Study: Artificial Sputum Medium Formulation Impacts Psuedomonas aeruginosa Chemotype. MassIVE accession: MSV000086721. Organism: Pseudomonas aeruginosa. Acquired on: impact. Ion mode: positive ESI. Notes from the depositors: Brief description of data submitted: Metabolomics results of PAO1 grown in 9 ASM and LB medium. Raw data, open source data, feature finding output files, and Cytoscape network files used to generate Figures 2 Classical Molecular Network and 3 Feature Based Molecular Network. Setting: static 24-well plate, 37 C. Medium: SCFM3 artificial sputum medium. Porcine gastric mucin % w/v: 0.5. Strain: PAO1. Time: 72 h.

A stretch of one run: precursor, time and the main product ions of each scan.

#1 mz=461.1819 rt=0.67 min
136.0613 / 100; 137.0635 / 5; 210.0793 / 12; 252.1091 / 20; 253.1087 / 4

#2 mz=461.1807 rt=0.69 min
136.0615 / 100; 137.0645 / 3; 210.0787 / 11; 252.1089 / 15; 253.1118 / 4

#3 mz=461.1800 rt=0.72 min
117.0550 / 3; 136.0610 / 100; 137.0641 / 6; 210.0777 / 10; 252.1087 / 21

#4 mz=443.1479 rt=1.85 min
72.0842 / 3; 73.0321 / 3; 112.0486 / 2; 116.0727 / 4; 136.0761 / 4; 152.0530 / 2; 156.0917 / 2; 178.0857 / 12; 233.0677 / 100; 234.0715 / 17; 255.1011 / 2; 261.1592 / 3; 262.1031 / 4; 276.1472 / 2; 322.1450 / 2; 369.9857 / 2

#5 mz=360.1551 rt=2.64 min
70.0670 / 9; 86.0609 / 3; 115.0849 / 3; 116.0701 / 4; 129.1028 / 5; 130.0507 / 4; 132.0816 / 5; 141.0670 / 3; 145.0452 / 3; 146.0647 / 3; 159.0530 / 5; 159.0988 / 6; 169.1375 / 3; 170.0577 / 10; 173.0925 / 8; 176.0698 / 4; 178.0824 / 3; 187.0860 / 14; 188.0726 / 5; 188.9126 / 3; 200.0560 / 4; 203.0810 / 9; 213.1253 / 5; 215.0805 / 100; 216.0834 / 18; 217.1309 / 6; 229.1538 / 6; 231.0759 / 4; 241.0824 / 3; 243.0772 / 16; 247.1081 / 3; 251.0802 / 3; 258.0492 / 3; 260.9578 / 3; 284.0461 / 3; 327.0142 / 3

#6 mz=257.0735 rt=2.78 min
72.9386 / 6; 98.9759 / 15; 111.9860 / 12; 113.9528 / 6; 114.9496 / 22; 130.0621 / 6; 132.9576 / 44; 133.9655 / 4; 134.9640 / 7; 142.9539 / 60; 146.0979 / 4; 150.9678 / 11; 155.9735 / 52; 156.9667 / 6; 158.9343 / 9; 173.9593 / 13; 173.9850 / 8; 173.9973 / 11; 181.0725 / 4; 182.0754 / 5; 194.0803 / 4; 195.0908 / 8; 197.0731 / 5; 198.0769 / 4; 199.0350 / 5; 200.0578 / 4; 208.0613 / 4; 209.0715 / 55; 210.0755 / 11; 211.0859 / 4; 223.0849 / 100; 224.0950 / 29; 227.0232 / 10; 242.0501 / 20; 243.0543 / 5; 257.0728 / 13

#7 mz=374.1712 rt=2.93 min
98.9769 / 3; 132.1036 / 2; 136.0755 / 2; 159.0542 / 2; 159.0930 / 3; 187.0850 / 6; 200.0600 / 3; 203.0805 / 3; 210.0783 / 14; 211.0864 / 9; 212.0924 / 2; 215.0808 / 100; 216.0845 / 9; 231.0774 / 2; 243.0766 / 24; 244.0752 / 3; 263.1389 / 2

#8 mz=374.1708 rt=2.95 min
70.0666 / 2; 86.0960 / 2; 167.1136 / 2; 183.0871 / 3; 187.0513 / 2; 187.0863 / 6; 200.0564 / 12; 201.0621 / 3; 203.0812 / 4; 210.0788 / 9; 211.0840 / 12; 215.0810 / 100; 216.0836 / 12; 217.0878 / 3; 231.0744 / 4; 239.0619 / 2; 243.0759 / 24; 272.9346 / 3; 372.1331 / 3

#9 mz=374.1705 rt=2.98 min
182.0836 / 5; 187.0859 / 10; 188.0930 / 2; 200.0584 / 5; 203.0815 / 4; 210.0774 / 29; 211.0856 / 8; 212.0895 / 3; 215.0801 / 100; 216.0823 / 14; 231.0720 / 2; 243.0757 / 9; 244.0806 / 2; 256.9609 / 3; 372.1352 / 2

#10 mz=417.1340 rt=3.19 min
97.0771 / 3; 98.0597 / 45; 122.1098 / 2; 124.0760 / 3; 153.1006 / 2; 178.0531 / 5; 185.0139 / 2; 185.0523 / 2; 194.0477 / 10; 196.0630 / 2; 197.0705 / 5; 206.0483 / 21; 207.0540 / 65; 208.0554 / 9; 209.0519 / 4; 209.0698 / 3; 210.0766 / 18; 211.0855 / 100; 212.0915 / 51; 213.0935 / 9; 216.9470 / 3; 219.0248 / 2; 223.0872 / 4; 224.0982 / 5; 224.9733 / 2; 245.0350 / 3; 291.1129 / 2; 294.1290 / 5; 366.0554 / 2; 376.0169 / 2; 390.0986 / 3; 417.1347 / 38

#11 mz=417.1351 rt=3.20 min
84.0485 / 2; 97.0832 / 3; 98.0608 / 32; 98.0957 / 2; 124.0744 / 10; 163.0798 / 2; 164.0350 / 3; 182.0825 / 2; 194.0470 / 7; 197.0697 / 9; 206.0478 / 29; 207.0548 / 64; 208.0578 / 3; 209.0499 / 2; 209.0702 / 3; 210.0783 / 7; 211.0851 / 100; 212.0931 / 61; 213.0935 / 8; 223.0871 / 5; 224.0965 / 2; 294.1208 / 3; 417.1361 / 31

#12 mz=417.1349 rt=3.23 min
70.0680 / 3; 84.0451 / 4; 98.0604 / 50; 123.0130 / 5; 124.0753 / 12; 125.0801 / 4; 140.0072 / 3; 145.0608 / 3; 151.0508 / 2; 159.0976 / 3; 170.0591 / 2; 178.0508 / 4; 182.0855 / 4; 190.0436 / 2; 192.0304 / 2; 194.0471 / 8; 197.0701 / 12; 206.0475 / 33; 207.0552 / 73; 208.0566 / 7; 210.0778 / 8; 210.0999 / 2; 211.0859 / 100; 212.0918 / 58; 212.1239 / 2; 213.0933 / 4; 223.0883 / 5; 224.0908 / 4; 227.1369 / 2; 233.0690 / 2; 294.1237 / 3; 302.1556 / 4; 303.1514 / 3; 316.0733 / 2; 399.0703 / 2; 417.1349 / 35

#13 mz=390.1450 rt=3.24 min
93.0603 / 5; 114.1010 / 4; 120.0814 / 9; 130.1073 / 6; 134.0969 / 5; 139.9978 / 4; 149.9785 / 4; 153.0675 / 4; 154.1564 / 4; 156.0782 / 4; 158.1166 / 4; 166.0162 / 4; 196.0675 / 5; 203.0730 / 4; 205.1331 / 11; 209.0698 / 100; 210.0780 / 19; 214.0557 / 4; 215.0751 / 4; 227.0554 / 5; 230.0934 / 5; 238.0875 / 4; 240.8701 / 4; 243.9953 / 4; 250.0371 / 5; 252.1256 / 5; 255.0133 / 4; 257.1522 / 4; 258.0618 / 5; 272.1252 / 4; 307.0001 / 4; 345.0177 / 5; 356.1386 / 4; 370.1153 / 4; 387.2369 / 4; 388.1270 / 5

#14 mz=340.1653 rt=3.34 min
98.9756 / 6; 105.0319 / 3; 130.0905 / 3; 134.0676 / 2; 157.0807 / 3; 160.9905 / 2; 181.0749 / 13; 209.0701 / 100; 210.0742 / 12; 211.0864 / 3; 253.1004 / 5; 254.0918 / 4; 256.9628 / 3; 290.1331 / 2; 310.1097 / 3

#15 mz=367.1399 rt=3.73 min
84.0470 / 4; 84.0889 / 3; 94.0652 / 2; 98.9817 / 3; 130.0641 / 3; 141.9940 / 2; 152.0138 / 3; 157.0787 / 2; 159.0560 / 2; 178.9129 / 3; 195.0903 / 6; 196.0499 / 3; 197.0696 / 5; 198.0731 / 6; 211.0855 / 100; 212.0900 / 22; 213.0917 / 2; 229.0745 / 2; 237.0682 / 2; 237.0872 / 5; 237.1461 / 3; 238.0988 / 5; 242.0414 / 2; 245.1079 / 3; 247.0589 / 3; 258.1250 / 2; 277.1131 / 4; 279.1852 / 3; 282.0298 / 3; 284.0834 / 3; 322.1174 / 2; 349.1371 / 6; 350.0954 / 11; 351.0971 / 3; 358.6624 / 3; 367.1396 / 64

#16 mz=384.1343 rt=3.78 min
70.0643 / 3; 86.0973 / 3; 116.0732 / 3; 120.0797 / 2; 121.0962 / 2; 131.0533 / 3; 167.0380 / 3; 174.0564 / 4; 183.0929 / 5; 185.0695 / 3; 195.0871 / 3; 196.0603 / 4; 197.0654 / 4; 198.0768 / 5; 199.0816 / 3; 209.0674 / 4; 210.0776 / 19; 211.0857 / 82; 212.0890 / 7; 221.0718 / 5; 223.0852 / 100; 224.0901 / 14; 224.1644 / 3; 238.0741 / 6; 241.0608 / 3; 248.0255 / 4; 253.0947 / 3; 351.1008 / 3; 357.1795 / 3; 366.1244 / 25; 366.1646 / 5; 367.1210 / 6; 369.1088 / 6; 370.1188 / 3; 374.2273 / 3; 384.1335 / 24

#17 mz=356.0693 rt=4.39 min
98.9752 / 11; 146.0584 / 4; 159.0244 / 5; 179.0614 / 12; 181.0523 / 4; 182.0813 / 5; 197.0710 / 6; 207.0547 / 100; 208.0604 / 13; 209.0733 / 6; 210.0771 / 8; 211.0868 / 5; 219.0219 / 65; 220.0271 / 10; 223.0183 / 5; 225.0657 / 10; 226.0707 / 7; 234.1046 / 5; 237.0324 / 26; 237.0789 / 18; 241.0436 / 4; 244.0392 / 23; 252.0846 / 4; 253.0440 / 20; 255.0451 / 17; 255.0890 / 26; 256.9643 / 21; 263.0132 / 12; 271.0670 / 4; 272.0454 / 4; 273.0998 / 8; 274.9771 / 13; 291.1167 / 7; 299.0367 / 6; 314.9641 / 5; 315.1581 / 6

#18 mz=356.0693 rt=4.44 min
141.0141 / 3; 179.0587 / 15; 180.0615 / 6; 181.0756 / 8; 207.0549 / 100; 208.0584 / 13; 209.0670 / 3; 211.0874 / 5; 219.0222 / 54; 220.0266 / 9; 223.0144 / 4; 225.0658 / 15; 226.0702 / 5; 237.0330 / 34; 238.0354 / 3; 244.0400 / 20; 245.0440 / 4; 246.0397 / 3; 253.0451 / 22; 255.0430 / 6; 256.9666 / 6; 257.9131 / 2; 262.0503 / 4; 263.0117 / 9; 273.0569 / 4; 281.0206 / 3

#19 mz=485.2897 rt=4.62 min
76.0410 / 6; 107.0859 / 5; 119.0858 / 5; 133.1020 / 7; 135.1149 / 4; 158.0800 / 10; 159.1165 / 5; 161.1330 / 4; 185.1340 / 6; 197.1309 / 4; 198.1095 / 4; 199.1470 / 7; 201.1629 / 4; 209.1309 / 12; 210.1111 / 4; 213.1638 / 9; 227.1432 / 21; 227.1785 / 5; 241.1958 / 5; 243.1732 / 4; 255.1710 / 5; 293.2281 / 4; 295.2093 / 5; 295.2410 / 6; 309.2566 / 4; 319.2417 / 17; 320.2459 / 8; 337.2519 / 62; 338.2572 / 16; 412.2837 / 100; 413.2828 / 32; 414.2881 / 7; 430.2939 / 19; 431.2964 / 4; 468.2423 / 4; 470.2855 / 14

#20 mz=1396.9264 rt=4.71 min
337.2524 / 3; 412.2846 / 28; 413.2880 / 7; 430.2951 / 47; 431.2986 / 11; 448.3057 / 35; 449.3091 / 9; 466.3163 / 100; 467.3195 / 25; 468.3222 / 4; 931.6238 / 31; 932.6274 / 17; 933.6311 / 6

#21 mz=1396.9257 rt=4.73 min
337.2519 / 2; 412.2847 / 29; 413.2880 / 8; 430.2952 / 48; 431.2982 / 13; 448.3058 / 35; 449.3089 / 9; 466.3162 / 100; 467.3197 / 26; 468.3230 / 4; 931.6246 / 29; 932.6276 / 17; 933.6309 / 5

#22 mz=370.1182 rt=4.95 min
107.0870 / 3; 116.0735 / 4; 124.9377 / 5; 138.0564 / 3; 146.0411 / 3; 146.0599 / 5; 149.1298 / 3; 156.0471 / 4; 162.0545 / 37; 163.0321 / 3; 163.0612 / 3; 169.0200 / 3; 169.0997 / 3; 171.0976 / 3; 174.0550 / 74; 175.0586 / 3; 181.0763 / 3; 182.0793 / 5; 197.0704 / 90; 198.0723 / 10; 205.0728 / 3; 209.0706 / 100; 210.0786 / 7; 211.0883 / 5; 213.0761 / 3; 236.0807 / 3; 250.8599 / 3; 265.0687 / 5; 267.0207 / 3; 270.0573 / 3; 301.1123 / 2; 309.1257 / 2; 322.2039 / 3; 352.1093 / 12; 353.1136 / 4; 370.1173 / 11

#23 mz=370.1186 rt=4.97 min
113.0909 / 5; 119.0846 / 4; 119.9763 / 4; 123.0531 / 5; 130.0659 / 3; 135.1141 / 4; 139.0087 / 4; 140.0688 / 3; 147.1149 / 8; 160.0485 / 5; 160.9879 / 4; 162.0545 / 34; 170.9986 / 4; 174.0547 / 93; 176.0670 / 4; 179.1090 / 5; 181.0994 / 3; 194.0793 / 4; 196.9329 / 4; 197.0706 / 70; 198.0723 / 8; 209.0703 / 100; 210.0727 / 11; 211.0879 / 6; 234.1468 / 3; 240.0913 / 4; 241.0582 / 4; 310.0925 / 4; 313.0463 / 4; 327.0858 / 4; 327.1141 / 5; 352.1096 / 10; 353.1078 / 10; 356.0948 / 4; 368.1617 / 4; 370.1229 / 9

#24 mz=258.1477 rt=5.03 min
98.9753 / 100; 111.9850 / 10; 114.9466 / 9; 116.9839 / 9; 130.0652 / 19; 132.0455 / 17; 132.9568 / 12; 142.9554 / 7; 144.0441 / 20; 145.0497 / 8; 146.0616 / 10; 155.9739 / 15; 158.0625 / 21; 158.9970 / 17; 159.0684 / 41; 160.0741 / 7; 162.0561 / 19; 171.0664 / 8; 172.0753 / 23; 175.0620 / 37; 176.0668 / 9; 177.0083 / 8; 183.0651 / 13; 184.0752 / 90; 185.0801 / 12; 186.0546 / 20; 188.0684 / 11; 189.0800 / 9; 196.0734 / 7; 198.0908 / 76; 200.0624 / 8; 212.1078 / 32; 223.0845 / 11; 224.0937 / 11; 243.0602 / 8; 258.1480 / 97

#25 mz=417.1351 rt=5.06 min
98.0603 / 20; 123.0133 / 4; 124.0774 / 3; 151.0623 / 2; 164.0375 / 5; 183.0912 / 2; 194.0487 / 4; 195.0463 / 2; 197.0699 / 9; 206.0470 / 14; 207.0547 / 43; 208.0573 / 5; 210.0795 / 3; 211.0851 / 100; 212.0921 / 29; 213.0958 / 6; 223.0853 / 5; 224.0923 / 3; 237.0999 / 2; 295.1300 / 7; 341.1074 / 2; 354.9222 / 2; 373.1054 / 4; 403.1169 / 6; 404.1243 / 2; 417.1361 / 17

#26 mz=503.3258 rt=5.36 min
242.1527 / 9; 243.1555 / 2; 244.1680 / 100; 245.1715 / 20; 260.1631 / 76; 261.1664 / 14

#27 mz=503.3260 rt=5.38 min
242.1527 / 7; 243.1570 / 2; 244.1682 / 100; 245.1721 / 21; 260.1635 / 88; 261.1671 / 18

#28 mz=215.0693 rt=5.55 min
69.0180 / 24; 72.9367 / 27; 82.9785 / 19; 90.9036 / 35; 92.9003 / 40; 95.0850 / 20; 115.9570 / 22; 131.9301 / 58; 131.9488 / 19; 132.9578 / 100; 133.9302 / 55; 133.9911 / 22; 141.0576 / 24; 142.9535 / 45; 149.9439 / 20; 150.9696 / 18; 156.0484 / 21; 157.0906 / 24; 158.9388 / 20; 159.0638 / 20; 169.0994 / 21; 184.1121 / 34; 212.1053 / 55

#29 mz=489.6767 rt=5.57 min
178.1276 / 2; 268.0958 / 34; 269.0977 / 4; 280.0637 / 4; 283.0865 / 2; 298.0739 / 10; 305.0817 / 16; 306.0864 / 3; 312.1294 / 2; 314.0846 / 9; 316.0829 / 3; 319.0974 / 39; 320.0971 / 4; 321.0980 / 2; 328.1004 / 28; 329.1018 / 6; 333.1106 / 100; 334.1154 / 12; 335.1116 / 6; 336.1227 / 3; 342.0663 / 4; 342.1168 / 68; 343.1233 / 9; 344.1169 / 3; 370.0926 / 4; 388.1061 / 3; 412.1048 / 5; 489.6765 / 13

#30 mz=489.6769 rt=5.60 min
268.0961 / 27; 269.1017 / 5; 280.0636 / 7; 298.0746 / 6; 305.0798 / 13; 314.0860 / 13; 316.0873 / 2; 319.0961 / 35; 320.0988 / 2; 328.1008 / 28; 329.1030 / 2; 333.1111 / 100; 334.1140 / 10; 342.1169 / 59; 343.1194 / 6; 370.0953 / 5; 489.6777 / 13

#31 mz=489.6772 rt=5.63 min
268.0953 / 29; 269.0986 / 5; 280.0641 / 6; 298.0744 / 3; 305.0801 / 14; 314.0860 / 14; 319.0953 / 39; 320.0978 / 5; 324.0538 / 3; 328.1006 / 31; 329.1044 / 3; 333.1110 / 100; 334.1140 / 12; 342.1159 / 62; 343.1184 / 7; 370.0959 / 6; 388.1063 / 2; 489.6751 / 14

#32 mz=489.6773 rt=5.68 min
268.0960 / 26; 269.0984 / 3; 280.0647 / 4; 298.0754 / 4; 305.0803 / 18; 314.0850 / 14; 316.0849 / 2; 319.0956 / 36; 320.0980 / 3; 328.1010 / 31; 329.1041 / 3; 333.1112 / 100; 334.1145 / 10; 335.1089 / 3; 342.0643 / 2; 342.1167 / 57; 343.1204 / 7; 370.0949 / 6; 388.1063 / 2; 489.6760 / 12

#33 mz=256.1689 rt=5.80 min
114.9469 / 2; 130.0629 / 7; 146.0628 / 5; 147.0726 / 3; 159.0676 / 100; 160.0741 / 5; 168.0823 / 5; 172.0752 / 35; 173.0815 / 11; 173.9603 / 2; 174.0546 / 4; 175.0617 / 19; 181.0779 / 3; 182.0962 / 2; 184.0746 / 50; 185.0821 / 29; 186.0544 / 35; 186.0904 / 14; 188.0698 / 5; 188.1062 / 3; 189.0822 / 2; 198.0921 / 3; 200.1034 / 2; 201.0780 / 7; 202.0833 / 2; 209.0712 / 16; 210.0773 / 12; 214.1169 / 3; 223.0883 / 2; 241.0439 / 6; 242.0511 / 2; 243.0593 / 9; 256.1689 / 68

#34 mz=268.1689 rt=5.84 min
101.0077 / 4; 105.0489 / 7; 107.0854 / 9; 124.9900 / 4; 141.0256 / 6; 144.0820 / 4; 145.0513 / 6; 156.0857 / 4; 158.0590 / 5; 159.0677 / 56; 159.1889 / 4; 160.0820 / 5; 166.0523 / 7; 167.0686 / 5; 167.9937 / 5; 169.0541 / 5; 170.0975 / 7; 172.0743 / 26; 174.0564 / 4; 175.0028 / 4; 182.0322 / 4; 183.0676 / 31; 184.0722 / 37; 184.1107 / 5; 185.0775 / 11; 186.0957 / 10; 192.0364 / 5; 196.0753 / 28; 197.0847 / 8; 198.0883 / 15; 208.0747 / 4; 210.0892 / 71; 211.0969 / 24; 224.1073 / 12; 258.0769 / 4; 268.1684 / 100

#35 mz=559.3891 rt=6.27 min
270.1849 / 59; 271.1875 / 11; 272.1999 / 87; 273.2038 / 21; 288.1949 / 100; 289.1993 / 19; 292.1673 / 5

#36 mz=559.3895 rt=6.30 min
270.1839 / 66; 271.1879 / 17; 272.1996 / 85; 273.2035 / 17; 274.2071 / 2; 288.1947 / 100; 289.1980 / 20; 290.1998 / 3; 292.1669 / 8; 294.1821 / 2

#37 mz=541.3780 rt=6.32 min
270.1837 / 100; 271.1870 / 19; 272.1994 / 96; 273.2033 / 15

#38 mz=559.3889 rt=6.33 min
270.1844 / 75; 271.1901 / 22; 272.1994 / 91; 273.2035 / 22; 274.2101 / 5; 287.1773 / 2; 288.1947 / 100; 289.1971 / 19; 292.1664 / 55; 293.1711 / 5; 294.1809 / 12; 298.2029 / 3

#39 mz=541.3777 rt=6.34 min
270.1843 / 100; 271.1877 / 20; 272.1998 / 85; 273.2030 / 14

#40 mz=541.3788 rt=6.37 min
270.1841 / 100; 271.1882 / 25; 272.2002 / 42; 273.2026 / 7
